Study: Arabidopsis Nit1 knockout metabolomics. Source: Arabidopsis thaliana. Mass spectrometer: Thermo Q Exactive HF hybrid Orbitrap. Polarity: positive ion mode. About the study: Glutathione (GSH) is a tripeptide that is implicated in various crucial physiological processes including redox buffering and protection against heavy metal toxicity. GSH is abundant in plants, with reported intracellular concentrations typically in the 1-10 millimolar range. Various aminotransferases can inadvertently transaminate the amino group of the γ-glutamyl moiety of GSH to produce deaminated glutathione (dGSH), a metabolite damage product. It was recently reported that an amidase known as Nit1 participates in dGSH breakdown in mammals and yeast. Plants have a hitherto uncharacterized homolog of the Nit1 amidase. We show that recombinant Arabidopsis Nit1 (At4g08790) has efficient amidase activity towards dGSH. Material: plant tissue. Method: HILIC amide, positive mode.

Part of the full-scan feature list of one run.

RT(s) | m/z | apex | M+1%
463 | 388.182 | 2.3e6 | -
463 | 349.111 | 1.8e6 | -
463 | 317.142 | 1.8e6 | -
463 | 176.092 | 1.7e6 | -
463 | 352.224 | 1.3e6 | -
463 | 240.207 | 1.2e6 | -
463 | 157.050 | 1.2e6 | -
464 | 325.140 | 1.0e7 | 16
464 | 146.081 | 6.3e6 | 6
464 | 328.161 | 4.1e6 | 14
464 | 206.103 | 4.1e6 | 12
464 | 349.090 | 2.8e6 | 17
464 | 270.059 | 1.4e6 | -
464 | 144.066 | 1.2e6 | -
464 | 286.033 | 1.3e6 | -
464 | 180.069 | 1.2e6 | -
465 | 252.108 | 4.1e6 | 11
465 | 191.121 | 1.4e6 | -
465 | 98.060 | 7.5e6 | 5
465 | 205.082 | 4.0e6 | 10
465 | 135.085 | 3.3e6 | 13
465 | 227.064 | 2.8e6 | -
465 | 444.223 | 2.8e6 | 24
465 | 335.164 | 2.4e6 | 15
465 | 141.066 | 2.4e6 | -
465 | 243.038 | 2.2e6 | -
465 | 505.227 | 1.9e6 | 30
465 | 231.098 | 1.8e6 | -
465 | 338.156 | 1.2e6 | -
465 | 188.092 | 1.2e6 | -
465 | 262.038 | 1.2e6 | -
465 | 115.087 | 1.1e6 | -
466 | 190.144 | 4.0e6 | 8
466 | 128.071 | 1.4e6 | -
466 | 337.140 | 1.2e6 | -
466 | 205.119 | 7.1e6 | 9
466 | 363.167 | 3.4e6 | 17
466 | 360.133 | 1.1e6 | -
466 | 224.077 | 8.4e6 | 8
466 | 103.039 | 1.5e6 | -
466 | 185.165 | 1.5e6 | -
466 | 164.092 | 1.3e6 | -
466 | 266.052 | 1.2e6 | -
467 | 352.148 | 1.0e7 | 13
467 | 202.071 | 1.2e6 | -
467 | 268.082 | 1.2e6 | -
467 | 100.076 | 7.3e6 | -
467 | 240.171 | 4.0e6 | 13
467 | 538.154 | 1.3e6 | 23
467 | 354.119 | 1.2e6 | 18
468 | 132.066 | 5.7e6 | 6
468 | 162.113 | 3.8e6 | 7
468 | 81.045 | 2.9e6 | -
468 | 272.124 | 2.1e6 | -
468 | 275.124 | 2.0e6 | -
468 | 365.087 | 2.0e6 | 16
468 | 129.037 | 1.8e6 | -
468 | 554.128 | 1.8e6 | 24
468 | 114.055 | 1.7e6 | -
468 | 219.098 | 1.4e6 | -
468 | 244.130 | 1.3e6 | -
468 | 231.171 | 6.2e6 | 12
468 | 176.056 | 5.0e6 | 6
468 | 198.038 | 3.7e6 | -
468 | 214.012 | 3.3e6 | 9
468 | 460.193 | 2.1e6 | 19
468 | 174.088 | 2.0e6 | -
468 | 213.135 | 1.8e6 | -
468 | 248.095 | 1.6e6 | -
468 | 238.129 | 1.5e6 | -
468 | 257.125 | 1.3e6 | -
468 | 295.129 | 1.3e6 | 23
469 | 259.140 | 6.9e6 | 12
469 | 74.097 | 3.7e6 | -
469 | 287.038 | 2.3e6 | -
469 | 335.132 | 1.5e6 | -
469 | 445.157 | 3.7e6 | 17
469 | 187.108 | 3.2e6 | -
469 | 294.101 | 3.1e6 | 12
469 | 252.090 | 1.7e6 | -
469 | 279.084 | 1.2e6 | -
469 | 100.076 | 7.4e6 | -
469 | 428.177 | 5.6e6 | 19
469 | 449.106 | 2.7e6 | 15
469 | 433.132 | 2.3e6 | 16
469 | 207.080 | 1.9e6 | -
469 | 280.067 | 1.5e6 | -
470 | 158.027 | 4.8e6 | -
470 | 129.066 | 3.2e6 | -
470 | 141.001 | 1.8e6 | -
470 | 418.135 | 1.4e6 | 23
470 | 344.192 | 1.2e6 | -
470 | 194.154 | 1.2e6 | -
470 | 295.140 | 7.0e6 | 14
470 | 235.111 | 5.7e6 | -
470 | 323.164 | 3.3e6 | 14
470 | 67.523 | 2.2e6 | -
470 | 299.134 | 1.6e6 | 10
470 | 261.145 | 1.4e6 | 21
470 | 67.524 | 1.4e6 | -
470 | 243.182 | 1.3e6 | -
471 | 137.081 | 3.3e6 | 6
471 | 101.060 | 2.4e6 | -
471 | 321.116 | 8.7e6 | 12
471 | 261.108 | 5.4e6 | 11
471 | 337.090 | 5.0e6 | 11
471 | 148.097 | 4.0e6 | 7
471 | 64.019 | 2.4e6 | -
471 | 294.119 | 2.0e6 | 24
471 | 64.020 | 1.6e6 | -
471 | 263.124 | 1.5e6 | -
471 | 326.127 | 1.3e6 | -
471 | 330.140 | 1.3e6 | -
471 | 279.101 | 1.3e6 | -
471 | 335.095 | 1.2e6 | -
472 | 86.060 | 5.9e6 | -
472 | 516.230 | 3.5e6 | 25
472 | 100.076 | 7.5e6 | -
472 | 193.071 | 7.0e6 | 8
472 | 247.093 | 2.7e6 | -
472 | 129.055 | 2.6e6 | 10
472 | 175.108 | 2.1e6 | -
472 | 344.156 | 1.6e6 | -
472 | 87.044 | 1.5e6 | -
472 | 232.120 | 1.4e6 | -
472 | 111.044 | 1.1e6 | -
472 | 203.055 | 1.1e6 | -
473 | 116.071 | 8.1e6 | -
473 | 169.097 | 4.6e6 | 9
473 | 241.074 | 3.1e6 | 10
473 | 349.111 | 2.1e6 | 15
473 | 285.049 | 1.5e6 | -
473 | 269.075 | 1.5e6 | -
473 | 365.085 | 1.5e6 | -
473 | 245.150 | 1.4e6 | -
473 | 176.111 | 1.2e6 | -
473 | 249.037 | 7.1e6 | 8
473 | 236.113 | 6.6e6 | 12
473 | 355.114 | 5.2e6 | 14
473 | 302.171 | 2.2e6 | 12
473 | 120.066 | 2.2e6 | -
473 | 312.111 | 2.0e6 | 17
473 | 277.062 | 1.9e6 | -
473 | 138.055 | 1.5e6 | -
473 | 243.048 | 1.4e6 | -
473 | 199.108 | 1.3e6 | -
473 | 464.287 | 7.2e6 | 26
473 | 292.202 | 7.2e6 | -
473 | 482.265 | 6.7e6 | 21
473 | 219.134 | 4.4e6 | 10
473 | 276.174 | 2.1e6 | -
473 | 300.108 | 1.9e6 | -
473 | 421.212 | 1.6e6 | 10
473 | 227.139 | 1.3e6 | -
473 | 275.124 | 1.2e6 | -
474 | 150.076 | 2.7e6 | -
474 | 61.040 | 2.0e6 | -
474 | 260.161 | 1.6e6 | 15
474 | 61.041 | 1.2e6 | -
474 | 362.086 | 3.3e6 | 15
474 | 200.103 | 2.0e6 | -
474 | 245.163 | 1.5e6 | -
474 | 259.022 | 1.5e6 | -
475 | 247.129 | 3.9e6 | 9
475 | 425.177 | 1.7e6 | -
475 | 460.194 | 1.6e6 | 24
475 | 305.085 | 1.3e6 | -
475 | 293.206 | 1.3e6 | -
475 | 248.113 | 8.8e6 | 12
475 | 261.145 | 4.9e6 | 11
475 | 529.222 | 4.6e6 | 30
475 | 230.103 | 2.9e6 | -
475 | 208.064 | 1.6e6 | -
475 | 348.140 | 1.5e6 | -
476 | 180.069 | 4.5e6 | 8
476 | 148.059 | 3.4e6 | -
476 | 293.171 | 3.3e6 | 15
476 | 147.022 | 2.9e6 | -
476 | 308.134 | 2.7e6 | 14
476 | 129.037 | 2.0e6 | -
476 | 166.053 | 1.9e6 | -
476 | 101.042 | 1.3e6 | -
476 | 90.055 | 8.3e6 | -
476 | 115.087 | 4.0e6 | -
476 | 132.048 | 3.3e6 | -
476 | 232.100 | 1.9e6 | -
476 | 162.090 | 1.5e6 | -
476 | 176.103 | 3.7e6 | 9
476 | 84.045 | 3.1e6 | -
476 | 234.109 | 1.1e6 | -
478 | 258.145 | 6.7e6 | 14
478 | 173.056 | 3.5e6 | 8
478 | 375.115 | 2.4e6 | 13
478 | 471.117 | 2.4e6 | 16
478 | 269.184 | 2.2e6 | -
478 | 212.103 | 2.0e6 | -
478 | 605.206 | 1.7e6 | -
478 | 515.260 | 9.8e6 | 28
478 | 88.076 | 9.4e6 | -
478 | 136.093 | 3.4e6 | -
